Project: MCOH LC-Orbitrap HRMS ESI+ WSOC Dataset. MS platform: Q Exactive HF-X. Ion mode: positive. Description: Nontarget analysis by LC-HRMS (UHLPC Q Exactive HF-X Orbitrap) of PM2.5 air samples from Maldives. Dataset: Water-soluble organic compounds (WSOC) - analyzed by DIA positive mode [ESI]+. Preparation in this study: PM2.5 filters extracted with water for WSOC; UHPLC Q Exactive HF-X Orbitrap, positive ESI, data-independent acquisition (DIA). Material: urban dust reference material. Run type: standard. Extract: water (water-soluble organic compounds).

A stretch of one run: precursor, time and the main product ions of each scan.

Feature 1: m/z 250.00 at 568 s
(125.0959, 100%),(97.1043, 91%),(55.0544, 72%),(91.0592, 56%),(79.0589, 43%),(115.0540, 42%),(65.0386, 40%),(227.1273, 36%),(67.0542, 34%),(107.0866, 33%),(83.0929, 32%),(146.0598, 30%),(171.1012, 29%),(123.0802, 28%),(59.0605, 28%),(77.0408, 27%),(189.1117, 27%),(95.0533, 27%),(81.0771, 27%),(53.0388, 25%),(147.0438, 22%),(128.0618, 20%),(89.0445, 19%),(57.0336, 17%),(105.0458, 17%),(93.0740, 17%),(245.1380, 16%),(83.0565, 15%),(105.0709, 15%),(135.0801, 15%),(55.0181, 15%),(95.0897, 14%),(220.1118, 14%),(103.0564, 13%),(151.0751, 12%),(59.0493, 12%)

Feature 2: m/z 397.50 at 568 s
(59.0605, 100%),(91.0593, 17%),(130.1589, 16%),(79.0589, 11%),(115.0541, 10%),(67.0543, 7%),(105.0710, 7%),(55.0545, 6%),(89.0657, 6%),(95.0534, 6%),(128.0619, 6%),(81.0771, 6%),(103.0565, 5%),(93.0740, 5%),(65.0387, 5%),(53.0388, 5%),(77.0408, 4%),(133.0856, 4%),(86.0416, 4%),(55.0181, 4%),(83.0566, 4%),(130.0650, 4%),(129.0697, 4%),(165.0699, 4%),(70.0651, 4%),(144.0807, 4%),(146.0599, 4%),(80.0542, 4%),(87.0499, 3%),(117.0697, 3%),(152.0620, 3%),(103.0412, 3%),(69.0335, 3%),(94.0693, 3%),(95.0897, 3%),(106.0662, 3%)

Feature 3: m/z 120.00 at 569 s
(57.0701, 100%),(91.0593, 54%),(79.0589, 32%),(104.0517, 30%),(60.0445, 28%),(74.0963, 27%),(51.0232, 24%),(65.0386, 22%),(50.0154, 22%),(95.0533, 20%),(81.0771, 20%),(80.0542, 20%),(96.0486, 19%),(53.0388, 17%),(55.0545, 17%),(67.0542, 17%),(105.0458, 14%),(118.0649, 13%),(94.0693, 13%),(106.0662, 12%),(53.0024, 11%),(110.0599, 11%),(77.0408, 10%),(105.0709, 9%),(55.0181, 8%),(63.0230, 8%),(107.0614, 8%),(92.0546, 7%),(78.0385, 7%),(93.0739, 6%),(58.0653, 6%),(103.0564, 6%),(96.0850, 6%),(116.0493, 6%),(117.0572, 6%),(115.0541, 5%)

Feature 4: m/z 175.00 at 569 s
(130.0649, 100%),(91.0593, 89%),(132.0806, 82%),(146.0598, 70%),(89.0445, 53%),(65.0386, 53%),(117.0571, 44%),(84.0509, 44%),(51.0232, 40%),(79.0589, 35%),(105.0709, 35%),(147.0439, 34%),(95.0533, 34%),(115.0541, 33%),(63.0230, 32%),(106.0662, 32%),(118.0649, 31%),(77.0408, 30%),(93.0740, 27%),(153.1020, 27%),(53.0388, 27%),(107.0866, 24%),(134.0962, 23%),(81.0771, 22%),(120.0806, 21%),(80.0542, 20%),(147.0913, 20%),(70.0651, 20%),(105.0458, 19%),(162.0910, 19%),(67.0542, 19%),(95.0897, 19%),(132.0442, 19%),(119.0854, 18%),(160.0754, 18%),(103.0564, 17%)

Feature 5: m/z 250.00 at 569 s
(125.0959, 100%),(97.1044, 88%),(55.0545, 70%),(91.0593, 55%),(65.0386, 42%),(79.0589, 41%),(115.0541, 40%),(67.0543, 36%),(146.0599, 35%),(107.0866, 35%),(83.0929, 33%),(59.0605, 32%),(227.1274, 31%),(147.0439, 29%),(123.0803, 28%),(95.0533, 26%),(81.0771, 26%),(77.0408, 26%),(171.1013, 26%),(189.1117, 25%),(53.0388, 25%),(57.0337, 21%),(128.0618, 19%),(89.0445, 19%),(93.0740, 16%),(83.0565, 16%),(105.0710, 15%),(105.0458, 15%),(135.0802, 15%),(55.0181, 15%),(220.1118, 14%),(95.0897, 14%),(245.1382, 14%),(103.0564, 13%),(151.0752, 12%),(130.0649, 12%)

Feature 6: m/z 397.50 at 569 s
(59.0606, 100%),(91.0593, 18%),(130.1589, 15%),(79.0590, 11%),(115.0542, 11%),(105.0710, 7%),(67.0543, 7%),(55.0545, 7%),(128.0619, 6%),(95.0534, 6%),(89.0657, 6%),(81.0772, 6%),(103.0565, 5%),(86.0416, 5%),(93.0741, 5%),(65.0387, 5%),(53.0389, 5%),(77.0408, 5%),(130.0651, 5%),(55.0181, 4%),(133.0856, 4%),(146.0600, 4%),(80.0542, 4%),(83.0566, 4%),(129.0698, 4%),(165.0700, 4%),(144.0808, 4%),(70.0651, 4%),(87.0499, 3%),(152.0621, 3%),(95.0897, 3%),(117.0698, 3%),(84.0874, 3%),(141.0700, 3%),(120.0807, 3%),(105.0459, 3%)

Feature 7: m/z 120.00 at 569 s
(57.0700, 100%),(91.0593, 46%),(104.0517, 34%),(79.0589, 27%),(74.0963, 25%),(51.0232, 23%),(60.0445, 23%),(95.0533, 20%),(65.0386, 20%),(50.0154, 19%),(80.0542, 18%),(55.0545, 17%),(53.0388, 17%),(96.0486, 17%),(81.0771, 16%),(67.0542, 16%),(105.0458, 13%),(94.0692, 12%),(53.0025, 12%),(118.0649, 11%),(106.0662, 11%),(55.0181, 9%),(110.0599, 8%),(105.0709, 8%),(77.0408, 7%),(63.0230, 7%),(93.0740, 7%),(96.0849, 7%),(92.0546, 7%),(107.0615, 6%),(116.0492, 6%),(78.0384, 6%),(95.0897, 5%),(117.0570, 5%),(89.0445, 5%),(103.0564, 4%)

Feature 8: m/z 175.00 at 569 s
(130.0649, 100%),(91.0592, 94%),(146.0598, 81%),(132.0805, 80%),(89.0445, 58%),(65.0386, 56%),(84.0509, 50%),(117.0571, 48%),(79.0589, 40%),(105.0709, 38%),(147.0438, 37%),(63.0230, 35%),(95.0533, 35%),(115.0541, 33%),(77.0408, 33%),(51.0232, 32%),(118.0649, 32%),(153.1019, 31%),(106.0662, 29%),(53.0388, 28%),(93.0740, 26%),(120.0806, 23%),(107.0866, 22%),(80.0542, 22%),(134.0962, 22%),(70.0651, 21%),(161.0594, 21%),(81.0771, 21%),(147.0914, 20%),(132.0442, 20%),(95.0897, 19%),(160.0755, 19%),(67.0542, 19%),(105.0458, 19%),(162.0910, 18%),(119.0854, 16%)

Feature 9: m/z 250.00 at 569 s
(125.0959, 100%),(97.1043, 93%),(91.0593, 71%),(55.0544, 70%),(65.0386, 54%),(146.0598, 51%),(115.0541, 50%),(79.0589, 46%),(59.0605, 43%),(147.0438, 41%),(107.0866, 37%),(227.1273, 35%),(67.0542, 34%),(123.0802, 34%),(95.0533, 33%),(83.0929, 33%),(77.0408, 31%),(128.0618, 30%),(81.0771, 29%),(53.0388, 29%),(189.1117, 28%),(171.1012, 27%),(89.0445, 26%),(105.0458, 20%),(93.0740, 20%),(57.0337, 20%),(220.1119, 19%),(95.0897, 18%),(83.0565, 17%),(105.0709, 17%),(55.0181, 17%),(245.1380, 16%),(103.0564, 16%),(135.0802, 16%),(117.0572, 15%),(130.0649, 15%)

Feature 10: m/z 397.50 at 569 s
(59.0605, 100%),(91.0593, 18%),(130.1589, 13%),(79.0589, 11%),(115.0541, 10%),(67.0543, 7%),(55.0545, 7%),(105.0710, 7%),(95.0533, 6%),(81.0771, 6%),(128.0619, 6%),(89.0657, 5%),(103.0564, 5%),(65.0387, 5%),(93.0740, 5%),(53.0389, 5%),(86.0416, 5%),(77.0408, 5%),(55.0181, 4%),(70.0651, 4%),(130.0650, 4%),(83.0565, 4%),(165.0699, 4%),(144.0808, 4%),(129.0697, 4%),(80.0542, 4%),(146.0599, 4%),(133.0856, 3%),(117.0697, 3%),(94.0693, 3%),(152.0620, 3%),(95.0898, 3%),(87.0499, 3%),(84.0874, 3%),(69.0335, 3%),(141.0700, 3%)

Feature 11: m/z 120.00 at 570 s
(57.0701, 100%),(91.0593, 58%),(104.0517, 47%),(79.0589, 34%),(60.0445, 29%),(51.0232, 27%),(50.0154, 27%),(74.0963, 26%),(95.0533, 25%),(65.0386, 25%),(81.0771, 23%),(53.0388, 22%),(80.0542, 22%),(67.0542, 20%),(96.0486, 20%),(55.0545, 19%),(94.0693, 17%),(105.0458, 16%),(110.0599, 14%),(118.0649, 13%),(106.0662, 12%),(53.0024, 12%),(77.0408, 11%),(105.0709, 10%),(63.0230, 10%),(55.0181, 9%),(107.0615, 9%),(96.0850, 8%),(92.0545, 8%),(116.0494, 8%),(93.0740, 8%),(115.0541, 7%),(103.0564, 7%),(78.0384, 6%),(89.0445, 6%),(79.0463, 6%)

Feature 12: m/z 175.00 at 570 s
(130.0649, 100%),(91.0592, 95%),(146.0598, 84%),(132.0805, 80%),(65.0386, 60%),(84.0509, 59%),(89.0445, 56%),(117.0571, 48%),(51.0232, 43%),(147.0438, 41%),(105.0709, 41%),(79.0589, 40%),(95.0533, 36%),(115.0540, 36%),(63.0230, 35%),(118.0649, 34%),(153.1020, 34%),(77.0408, 32%),(93.0740, 30%),(106.0662, 29%),(53.0388, 28%),(147.0914, 26%),(70.0651, 26%),(120.0806, 25%),(134.0961, 24%),(132.0441, 24%),(161.0594, 23%),(81.0771, 23%),(107.0866, 22%),(105.0458, 21%),(80.0542, 21%),(160.0754, 21%),(162.0910, 21%),(67.0542, 20%),(95.0897, 19%),(55.0544, 18%)
